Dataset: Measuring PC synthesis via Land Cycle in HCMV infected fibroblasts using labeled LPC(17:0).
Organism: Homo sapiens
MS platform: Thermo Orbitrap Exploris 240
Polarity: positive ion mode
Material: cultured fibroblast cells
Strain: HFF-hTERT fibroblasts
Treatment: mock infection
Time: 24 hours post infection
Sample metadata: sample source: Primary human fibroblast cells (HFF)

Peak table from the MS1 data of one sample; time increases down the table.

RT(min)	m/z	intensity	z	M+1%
8.97	646.611	1.1e5	-	-
8.99	645.543	5.5e5	1	56
8.99	724.681	3.5e5	1	41
8.99	674.644	3.4e5	1	45
8.99	668.655	1.7e5	1	62
8.99	696.626	1.4e5	1	48
8.99	665.569	1.2e5	-	-
8.99	339.289	9.7e4	-	-
8.99	775.764	9.2e4	-	-
8.99	744.707	9.0e4	-	-
8.99	661.517	7.3e4	-	-
8.99	661.617	7.1e4	-	-
8.99	776.652	6.4e4	-	-
8.99	902.719	5.6e4	-	-
9.00	740.676	4.7e5	1	44
9.00	605.550	3.6e5	1	46
9.00	752.558	3.2e5	1	45
9.00	656.634	3.1e5	1	43
9.00	691.527	1.9e5	1	40
9.00	752.676	1.7e5	1	44
9.00	668.582	1.5e5	1	41
9.00	954.653	6.4e4	-	-
9.00	492.426	5.7e4	-	-
9.02	509.456	4.2e5	1	33
9.02	894.694	2.1e5	-	-
9.02	826.668	2.0e5	-	-
9.02	932.670	1.6e5	1	61
9.02	818.720	1.2e5	-	-
9.02	654.616	9.6e4	-	-
9.02	876.764	8.2e4	-	-
9.02	848.696	7.9e4	-	-
9.02	690.603	7.1e4	-	-
9.02	733.754	7.1e4	-	-
9.02	743.541	5.0e4	-	-
9.03	672.626	2.7e5	1	45
9.03	792.671	1.9e5	1	50
9.04	636.629	6.3e5	1	44
9.04	772.273	5.8e5	1	69
9.04	658.611	5.3e5	1	43
9.04	737.749	1.5e5	1	69
9.04	786.636	1.5e5	1	57
9.04	802.668	1.1e5	1	58
9.04	751.764	1.1e5	1	55
9.04	840.728	8.7e4	-	-
9.04	862.709	6.9e4	-	-
9.04	808.618	6.8e4	1	61
9.04	763.745	6.8e4	-	-
9.04	877.687	5.4e4	-	-
9.04	839.698	5.3e4	-	-
9.06	708.628	1.1e5	1	53
9.06	607.566	8.0e4	1	61
9.06	623.576	7.6e4	-	-
9.06	647.559	6.9e4	-	-
9.06	958.686	5.7e4	-	-
9.06	926.720	5.5e4	-	-
9.06	691.604	5.2e4	-	-
9.07	726.697	7.1e4	-	-
9.07	948.702	5.7e4	-	-
9.10	644.634	3.4e5	1	57
9.10	662.644	3.4e5	1	45
9.10	829.715	2.1e5	1	67
9.10	763.765	9.2e4	1	62
9.10	671.558	7.4e4	1	51
9.10	750.697	5.9e4	-	-
9.11	844.678	3.3e5	1	58
9.11	812.652	1.5e5	1	57
9.11	666.603	9.4e4	1	50
9.13	1309.380	5.8e4	1	122
9.14	684.628	4.1e5	1	57
9.14	593.550	2.2e5	1	37
9.14	633.543	1.4e5	-	-
9.14	689.584	8.0e4	-	-
9.14	628.587	7.6e4	-	-
9.14	834.634	6.7e4	1	76
9.15	649.592	3.1e5	1	62
9.15	712.681	1.2e5	1	54
9.15	768.722	7.3e4	-	-
9.15	912.785	6.2e4	-	-
9.15	548.540	5.1e4	-	-
9.17	853.686	1.2e5	-	-
9.17	631.613	7.5e4	-	-
9.18	870.694	5.3e5	1	57
9.19	724.527	9.5e4	-	-
9.21	852.644	2.0e5	1	61
9.21	946.686	6.4e4	-	-
9.22	830.663	4.9e5	1	63
9.22	874.626	9.7e4	1	68
9.22	638.645	7.0e4	-	-
9.26	856.678	9.8e4	-	-
9.26	872.700	9.2e4	-	-
9.28	676.640	5.6e5	1	59
9.28	737.749	4.7e5	1	55
9.28	614.623	3.3e5	1	37
9.28	688.600	2.6e5	1	44
9.28	694.681	1.8e5	-	-
9.28	776.764	1.5e5	-	-
9.28	675.645	1.5e5	-	-
9.28	763.745	1.2e5	-	-
9.28	709.718	1.2e5	1	64
9.28	740.613	1.1e5	-	-
9.28	694.651	1.0e5	-	-
9.28	723.733	8.2e4	-	-
9.28	735.714	7.8e4	-	-
9.28	697.627	7.7e4	-	-
9.28	754.574	7.4e4	1	46
9.28	716.632	7.3e4	-	-
9.28	795.771	6.5e4	-	-
9.28	749.748	6.3e4	-	-
9.28	769.673	6.0e4	-	-
9.28	757.603	5.6e4	-	-
9.28	902.699	4.9e4	-	-
9.29	679.430	2.5e5	1	44
9.29	852.683	1.9e5	-	-
9.29	780.551	1.9e5	1	40
9.29	393.291	5.9e4	-	-
9.29	710.644	5.4e4	-	-
9.30	896.710	1.4e5	1	70
9.30	730.574	7.4e4	-	-
9.30	804.736	6.9e4	2	125
9.30	910.686	5.4e4	-	-
9.32	698.642	4.1e5	1	51
9.32	777.780	2.2e5	1	51
9.32	878.699	1.9e5	-	-
9.32	920.709	1.2e5	-	-
9.33	691.527	3.3e5	1	38
9.33	752.676	1.9e5	1	52
9.33	697.608	1.4e5	-	-
9.33	653.571	1.2e5	-	-
9.33	743.540	1.1e5	-	-
9.33	692.618	8.5e4	-	-
9.33	209.201	6.3e4	-	-
9.34	429.089	5.9e4	-	-
9.34	443.185	5.0e4	-	-
9.36	879.702	1.2e5	1	33
9.36	617.466	5.1e4	-	-
9.37	715.545	5.2e5	1	52
9.37	770.702	4.5e5	1	55
9.37	698.665	4.0e5	1	63
9.37	724.681	3.9e5	1	37
9.37	669.614	3.2e5	-	-
9.37	732.536	2.8e5	-	-
9.37	686.609	2.7e5	1	47
9.37	625.576	2.7e5	1	49
9.37	1267.172	2.6e5	1	93
9.37	705.517	2.6e5	1	48
9.37	1300.123	2.2e5	1	102
9.37	691.564	2.0e5	1	57
9.37	843.730	1.9e5	-	-
9.37	1037.834	1.8e5	1	75
9.37	656.618	1.7e5	-	-
9.37	784.718	1.7e5	1	59
9.37	783.532	1.6e5	1	51
9.37	620.561	1.4e5	-	-
9.37	709.528	1.3e5	1	42
9.37	713.547	1.2e5	-	-
9.37	769.707	1.1e5	-	-
9.37	828.683	9.7e4	-	-
9.37	777.516	9.6e4	-	-
9.37	812.696	7.9e4	-	-
9.37	1005.735	7.3e4	-	-
9.37	1023.745	7.1e4	-	-
9.37	921.712	6.9e4	-	-
9.37	814.710	6.8e4	-	-
9.37	794.686	6.8e4	-	-
9.37	768.671	6.6e4	-	-
9.37	700.625	5.6e4	-	-
9.37	574.316	5.4e4	-	-
9.39	822.672	9.9e4	-	-
9.39	700.251	7.8e4	-	-
9.39	800.522	6.4e4	-	-
9.39	661.537	6.3e4	-	-
9.39	736.575	6.0e4	-	-
9.39	832.702	5.0e4	-	-
9.40	928.759	1.1e5	1	51
9.40	766.580	6.5e4	-	-
9.40	724.527	5.8e4	-	-
9.41	634.649	6.2e5	1	41
9.41	846.291	5.2e5	1	67
9.41	844.734	8.5e4	-	-
9.41	656.631	8.4e4	-	-
9.43	674.641	2.0e5	1	46
9.43	753.780	9.3e4	-	-
9.43	696.686	8.8e4	-	-
9.43	668.619	5.2e4	-	-
9.45	736.660	6.6e4	-	-
9.47	814.668	8.3e4	1	49
9.47	684.628	6.2e4	-	-
9.47	660.665	5.3e4	-	-
9.48	689.584	7.2e4	-	-
9.48	685.632	6.1e4	-	-
9.48	678.676	6.0e4	-	-
9.48	836.649	4.9e4	-	-
9.49	646.649	1.9e5	1	58
9.49	664.660	1.6e5	1	55
9.49	696.613	1.3e5	1	46
9.49	686.643	9.6e4	1	41
9.49	385.347	7.7e4	-	-
9.51	980.277	6.3e5	1	81
9.52	694.634	5.3e4	-	-
9.54	841.745	6.1e4	2	166
